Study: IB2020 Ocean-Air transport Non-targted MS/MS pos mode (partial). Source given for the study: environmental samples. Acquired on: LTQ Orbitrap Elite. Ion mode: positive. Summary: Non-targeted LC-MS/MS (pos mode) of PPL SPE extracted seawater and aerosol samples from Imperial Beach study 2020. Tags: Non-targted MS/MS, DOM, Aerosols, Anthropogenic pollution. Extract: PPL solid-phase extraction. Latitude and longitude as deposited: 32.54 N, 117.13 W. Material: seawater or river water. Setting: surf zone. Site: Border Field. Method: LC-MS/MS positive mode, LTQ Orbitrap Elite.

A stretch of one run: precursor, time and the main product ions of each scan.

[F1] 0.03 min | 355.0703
{"msms": {"73.0467": 9,"91.0569": 100,"114.0728": 10,"268.9772": 34,"285.0087": 77,"286.9881": 27,"303.0191": 49,"304.9965": 4,"355.0684": 78}}

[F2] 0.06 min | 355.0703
{"msms": {"73.0469": 8,"91.0569": 100,"109.0685": 4,"114.0736": 10,"268.9781": 36,"285.0093": 74,"286.9873": 29,"303.0193": 42,"305.0014": 7,"355.0692": 74}}

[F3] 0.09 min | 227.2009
{"msms": {"54.0249": 1,"83.8879": 1,"89.0321": 1,"100.1117": 6,"168.0767": 1,"185.0939": 2,"198.7737": 1,"199.0739": 1,"199.1098": 2,"209.1646": 8,"227.1988": 100}}

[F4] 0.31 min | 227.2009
{"msms": {"60.9043": 1,"66.9990": 1,"68.8807": 1,"77.9585": 1,"81.8871": 1,"86.1203": 1,"86.8674": 1,"100.1114": 8,"107.0844": 1,"141.8179": 1,"166.9265": 1,"167.0703": 1,"171.1152": 1,"199.1104": 2,"209.0797": 1,"209.0956": 1,"209.1645": 9,"227.1993": 100}}

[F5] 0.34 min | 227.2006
{"msms": {"90.9672": 1,"100.1114": 6,"132.1216": 1,"163.0763": 1,"209.0961": 1,"209.1169": 2,"209.1642": 8,"217.0030": 1,"218.2059": 1,"227.2009": 100}}

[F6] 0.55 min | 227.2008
{"msms": {"90.9761": 38,"193.9866": 7,"203.9708": 4,"218.9828": 5,"220.9804": 17,"221.9817": 100,"227.1991": 6}}

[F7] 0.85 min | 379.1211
{"msms": {"93.8992": 8,"110.9643": 7,"127.1210": 7,"146.0795": 7,"170.0809": 28,"186.0745": 10,"191.0995": 7,"195.0643": 8,"255.2093": 7,"287.1011": 8,"294.0982": 8,"315.0955": 25,"317.1122": 20,"319.0897": 17,"319.1253": 11,"333.1068": 58,"335.1178": 14,"335.1591": 9,"343.0898": 13,"347.0908": 20,"351.1204": 17,"361.1021": 100,"361.1392": 34,"362.0852": 17}}

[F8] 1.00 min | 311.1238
{"msms": {"247.1087": 2,"249.1222": 2,"265.0835": 2,"265.1176": 4,"266.1018": 2,"275.1021": 6,"293.0781": 5,"293.1121": 36,"294.0967": 2,"311.1246": 100}}

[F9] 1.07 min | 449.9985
{"msms": {"59.0600": 21,"188.0701": 5,"220.0432": 5,"221.0498": 56,"264.0314": 8,"265.0396": 100,"432.1383": 6,"449.9971": 22}}

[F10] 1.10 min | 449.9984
{"msms": {"59.0600": 22,"188.0700": 5,"220.0420": 5,"221.0499": 56,"264.0320": 8,"265.0396": 100,"432.1367": 4,"449.9972": 21}}

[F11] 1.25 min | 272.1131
{"msms": {"100.0750": 2,"126.0903": 2,"166.0859": 3,"168.0649": 3,"170.0805": 2,"172.0964": 7,"176.0700": 6,"178.0858": 19,"180.1012": 8,"192.1014": 3,"194.0803": 7,"198.0754": 2,"198.1126": 5,"204.0648": 5,"206.0808": 5,"208.0963": 21,"210.1109": 3,"212.0899": 4,"212.1270": 3,"213.1233": 3,"218.0799": 3,"222.0758": 4,"224.0911": 7,"226.1066": 28,"236.0912": 19,"254.1013": 17,"254.1354": 4,"272.1099": 100}}

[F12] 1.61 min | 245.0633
{"msms": {"126.0114": 1,"187.0574": 2,"199.0748": 1,"199.1112": 1,"217.0822": 1,"217.1224": 1,"227.0702": 1,"227.1060": 1,"230.0895": 1,"245.0625": 100}}

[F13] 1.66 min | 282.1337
{"msms": {"74.0233": 1,"149.0957": 2,"151.0750": 4,"160.0753": 1,"178.0858": 4,"191.1062": 4,"194.1171": 3,"218.1168": 1,"222.1118": 2,"224.0913": 9,"236.0969": 1,"236.1276": 23,"240.1223": 4,"264.0853": 2,"264.1218": 2,"282.1346": 100}}

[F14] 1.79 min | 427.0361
{"msms": {"212.0549": 3,"213.0860": 3,"241.1181": 3,"244.0802": 4,"269.1124": 71,"271.1280": 31,"283.1281": 4,"285.1068": 5,"299.1229": 13,"300.1301": 5,"363.1194": 3,"409.1231": 5,"427.0349": 100}}

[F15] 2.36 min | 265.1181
{"msms": {"219.1140": 3,"221.1272": 2,"229.0967": 6,"247.1070": 51,"247.1411": 6,"265.1192": 100}}

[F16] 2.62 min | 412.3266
{"msms": {"130.1586": 100,"190.1071": 8,"348.1046": 4,"366.1157": 5,"376.0994": 4,"376.1370": 5,"394.1030": 6,"394.1479": 11,"394.1931": 5}}

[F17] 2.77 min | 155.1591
{"msms": {"91.0538": 17,"92.0600": 27,"121.0976": 73,"155.1587": 100}}

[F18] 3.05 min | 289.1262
{"msms": {"245.1294": 5,"271.1073": 100}}

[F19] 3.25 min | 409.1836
{"msms": {"255.1357": 1,"257.1150": 1,"284.1484": 2,"299.1259": 2,"303.1213": 2,"317.1044": 2,"317.1401": 1,"319.1288": 1,"327.1230": 2,"331.1271": 2,"335.1202": 1,"335.1581": 2,"345.1367": 4,"346.1266": 2,"347.1606": 2,"349.1388": 4,"359.1268": 2,"363.1108": 1,"363.1559": 5,"364.1361": 2,"373.1356": 4,"377.1301": 4,"377.1708": 1,"391.0975": 3,"391.1496": 11,"391.1930": 3,"392.1311": 2,"409.1893": 100}}

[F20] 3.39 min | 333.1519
{"msms": {"333.1508": 100}}

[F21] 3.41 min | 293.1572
{"msms": {"105.0332": 4,"171.1205": 84,"172.1239": 6,"275.1467": 5,"293.1567": 100}}

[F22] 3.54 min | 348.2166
{"msms": {"167.0702": 1,"201.1231": 1,"250.1796": 1,"302.1039": 1,"302.1402": 1,"330.0983": 1,"330.1348": 3,"330.1709": 1,"330.2085": 1,"331.1278": 1,"348.2158": 100}}

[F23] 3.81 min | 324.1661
{"msms": {"250.1081": 1,"260.0917": 1,"260.1265": 1,"264.1216": 1,"278.0999": 1,"278.1383": 1,"288.0871": 1,"288.1239": 1,"291.9823": 1,"292.1178": 1,"292.1406": 1,"306.0984": 2,"306.1345": 4,"306.1705": 1,"306.2065": 2,"324.1658": 100}}

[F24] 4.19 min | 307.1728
{"msms": {"185.1360": 100,"186.1393": 8,"307.1725": 69}}

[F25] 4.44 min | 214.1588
{"msms": {"213.0696": 1,"214.1584": 100}}

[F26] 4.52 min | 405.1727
{"msms": {"405.1718": 100}}

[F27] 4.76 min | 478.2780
{"msms": {"89.0589": 18,"107.0254": 18,"117.8990": 5,"133.0849": 16,"151.0514": 20,"195.0784": 9,"303.1557": 5,"421.2678": 6,"460.1938": 7,"478.2828": 100}}

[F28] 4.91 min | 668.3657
{"msms": {"56.9849": 5,"69.0641": 6,"70.0646": 13,"97.9703": 6,"98.9124": 7,"136.0746": 12,"140.0694": 6,"184.0719": 7,"201.8354": 5,"211.1983": 6,"211.2197": 5,"229.1535": 100,"233.0244": 7,"268.1520": 10,"299.1383": 45,"327.1330": 25,"329.6842": 6,"414.0705": 6,"542.1455": 5,"578.6143": 6,"591.8648": 6,"626.0126": 7}}

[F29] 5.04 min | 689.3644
{"msms": {"190.1220": 26,"191.1258": 3,"220.1324": 11,"221.1351": 1,"248.1273": 21,"249.1310": 3,"307.1644": 3,"615.3616": 19,"616.3646": 7,"689.3618": 100}}

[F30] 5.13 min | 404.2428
{"msms": {"344.2205": 53,"404.2394": 100}}

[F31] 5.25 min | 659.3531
{"msms": {"176.1064": 26,"177.1105": 4,"206.1169": 4,"234.1118": 4,"585.3508": 21,"586.3539": 11,"587.3574": 1,"659.3513": 100}}

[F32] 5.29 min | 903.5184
{"msms": {"86.0958": 7,"136.0750": 5,"183.1485": 42,"211.1434": 100,"217.1176": 51,"223.1069": 18,"228.1699": 11,"251.1017": 35,"296.2327": 8,"319.1641": 13,"324.2268": 47,"330.1459": 4,"330.2007": 13,"346.1749": 10,"348.1541": 5,"364.1855": 20,"393.2480": 5,"402.1999": 5,"411.2588": 7,"432.2471": 9,"443.2257": 7,"461.2374": 18,"546.3273": 7,"556.3126": 5,"574.3220": 7}}

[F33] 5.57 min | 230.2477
{"msms": {"212.2368": 22,"230.2473": 100}}

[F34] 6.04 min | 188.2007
{"msms": {"139.0535": 4,"140.0615": 33,"163.0534": 10,"166.0408": 4,"168.0564": 100,"188.2000": 9}}

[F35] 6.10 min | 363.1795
{"msms": {"145.1003": 4,"163.1106": 5,"173.0948": 4,"229.1208": 5,"243.1014": 4,"243.1378": 5,"253.1199": 4,"257.1158": 5,"257.1529": 7,"271.1308": 6,"271.1678": 9,"281.1517": 7,"285.1466": 9,"299.1264": 4,"299.1620": 21,"301.1769": 9,"303.1220": 7,"303.1575": 12,"309.1468": 4,"317.1373": 5,"317.1726": 16,"319.1487": 5,"327.1199": 4,"327.1558": 12,"345.1299": 7,"345.1672": 32,"345.2042": 5,"363.1761": 100}}

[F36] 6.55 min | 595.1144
{"msms": {"171.0632": 7,"199.0948": 9,"243.1199": 8,"331.1711": 7,"375.1976": 11,"411.1737": 7,"431.2229": 20,"433.2394": 100,"467.1998": 6,"503.1089": 38,"577.2449": 6,"595.1125": 96}}

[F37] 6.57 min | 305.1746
{"msms": {"151.0749": 31,"161.0959": 14,"175.1113": 12,"185.0951": 11,"189.0906": 12,"189.1263": 18,"199.1119": 11,"201.1264": 13,"203.1057": 20,"207.1369": 15,"217.1211": 20,"227.1059": 16,"227.1422": 15,"229.1212": 15,"231.1009": 19,"231.1370": 16,"241.1577": 17,"245.1159": 36,"245.1522": 49,"247.1319": 20,"259.0939": 16,"259.1311": 22,"259.1684": 44,"269.1523": 23,"273.1105": 12,"277.1793": 11,"287.1282": 28,"287.1640": 100}}

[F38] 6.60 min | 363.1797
{"msms": {"149.0948": 4,"151.0744": 4,"177.0901": 4,"187.1107": 4,"219.0997": 4,"229.1205": 4,"239.1417": 4,"243.1368": 6,"253.1579": 4,"257.1157": 4,"257.1528": 6,"267.1360": 4,"271.1332": 5,"271.1688": 7,"281.1519": 4,"285.1479": 11,"299.1264": 4,"299.1622": 14,"303.1208": 5,"303.1574": 10,"317.1725": 13,"327.1558": 11,"327.1925": 4,"331.1512": 8,"345.1324": 4,"345.1671": 23,"345.2031": 6,"363.1759": 100}}

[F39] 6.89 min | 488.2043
{"msms": {"86.1004": 39,"95.0490": 77,"95.0851": 41,"96.0806": 61,"97.0643": 52,"99.0433": 58,"100.0749": 68,"101.9025": 41,"107.0851": 41,"113.0595": 54,"121.1014": 40,"123.0807": 41,"137.0963": 59,"152.1429": 59,"153.0903": 71,"161.0969": 51,"165.0907": 43,"166.1777": 39,"174.0309": 42,"180.1608": 41,"245.1162": 64,"283.1091": 62,"285.1107": 40,"291.1237": 70,"303.1234": 100,"321.1316": 39,"456.1638": 43,"470.2142": 80}}

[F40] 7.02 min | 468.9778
{"msms": {"169.0126": 5,"174.0670": 11,"175.0748": 5,"186.0156": 2,"300.9716": 1,"324.0617": 1,"326.9505": 1,"327.0496": 1,"342.0725": 1,"468.9764": 100}}

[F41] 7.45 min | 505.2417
{"msms": {"68.9123": 3,"81.0693": 3,"97.0639": 2,"119.0845": 3,"121.0640": 3,"123.0798": 4,"133.1006": 3,"137.0953": 4,"149.0949": 3,"149.1321": 3,"151.0743": 4,"161.0947": 2,"163.0753": 3,"199.1115": 2,"201.0897": 3,"203.1430": 3,"215.1050": 3,"245.1516": 2,"291.2729": 2,"347.2161": 4,"362.1581": 3,"367.1853": 3,"377.1902": 4,"389.1550": 4,"433.2177": 4,"461.2440": 4,"469.1831": 4,"505.2406": 100}}

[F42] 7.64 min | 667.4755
{"msms": {"146.1359": 1,"209.0778": 6,"210.0815": 3,"268.9373": 1,"311.7421": 1,"463.3747": 8,"464.3776": 13,"465.3803": 2,"492.6829": 1,"553.4053": 2,"554.4131": 4,"649.4636": 21,"650.4660": 20,"651.4647": 6,"667.4734": 100}}

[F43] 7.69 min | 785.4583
{"msms": {"184.0726": 4,"671.3930": 3,"689.4142": 10,"690.4061": 5,"707.4231": 24,"708.4286": 14,"725.4342": 67,"726.4380": 43,"767.4425": 12,"768.4477": 7,"785.4561": 100}}

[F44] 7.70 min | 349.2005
{"msms": {"95.0848": 15,"163.1113": 14,"187.1107": 15,"191.1055": 16,"193.0846": 30,"203.1056": 67,"207.1005": 15,"219.1012": 35,"221.1161": 99,"243.1369": 15,"247.0953": 38,"249.1102": 53,"257.1523": 47,"257.1895": 19,"265.1044": 27,"267.1209": 79,"267.1729": 17,"269.1888": 14,"271.1677": 23,"275.1659": 28,"276.1703": 37,"285.1835": 58,"289.1793": 20,"299.1623": 15,"303.1941": 63,"313.1780": 43,"331.1531": 23,"331.1897": 100}}

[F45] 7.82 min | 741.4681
{"msms": {"139.0646": 1,"157.0363": 1,"168.8450": 1,"184.0736": 2,"214.2433": 1,"234.1488": 2,"267.9626": 1,"302.1430": 1,"324.9150": 1,"346.3127": 1,"373.9633": 1,"388.8292": 1,"411.9575": 1,"483.7953": 1,"485.7457": 1,"506.8004": 1,"516.8058": 1,"631.2158": 1,"643.1868": 1,"663.4271": 2,"664.4388": 1,"681.4445": 14,"682.4468": 4,"723.4446": 2,"741.4653": 100}}

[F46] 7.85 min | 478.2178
{"msms": {"112.1114": 100,"238.2155": 9,"332.2936": 5,"350.3038": 48,"478.2145": 13}}

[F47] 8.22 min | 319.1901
{"msms": {"107.0850": 5,"119.0849": 6,"131.0843": 5,"143.0848": 10,"145.1003": 6,"147.0800": 5,"157.1005": 6,"171.1154": 4,"175.1114": 5,"183.1164": 5,"185.0955": 6,"185.1317": 18,"199.1111": 5,"199.1473": 16,"209.1317": 10,"217.1205": 6,"227.1420": 30,"231.1360": 5,"241.1208": 4,"245.1511": 6,"255.1744": 7,"259.1288": 6,"259.1675": 8,"273.1466": 5,"273.1840": 16,"283.1676": 6,"301.1775": 15,"319.1868": 100}}

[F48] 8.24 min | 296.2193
{"msms": {"72.9007": 1,"221.1163": 6,"250.1674": 1,"253.2855": 1,"254.1220": 1,"264.1916": 2,"268.1389": 1,"272.0609": 1,"277.0625": 1,"289.1990": 1,"296.2181": 100}}

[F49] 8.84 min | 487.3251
{"msms": {"95.0857": 2,"97.1013": 1,"107.0853": 2,"109.0648": 1,"109.1011": 2,"119.0854": 1,"121.1012": 2,"123.0805": 2,"123.1167": 1,"131.0846": 2,"133.1011": 1,"137.0958": 1,"145.1012": 2,"147.1159": 2,"149.0961": 2,"165.0907": 2,"173.1328": 1,"177.0914": 2,"179.1067": 1,"189.0907": 1,"205.1231": 2,"257.1545": 1,"315.1924": 1,"359.1828": 2,"359.2206": 2,"451.2077": 2,"469.2901": 2,"487.3227": 100}}

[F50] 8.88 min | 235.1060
{"msms": {"111.0531": 20,"151.0385": 52,"152.0418": 3,"235.1055": 100}}

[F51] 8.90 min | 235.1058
{"msms": {"111.0532": 17,"151.0386": 47,"235.1055": 100}}
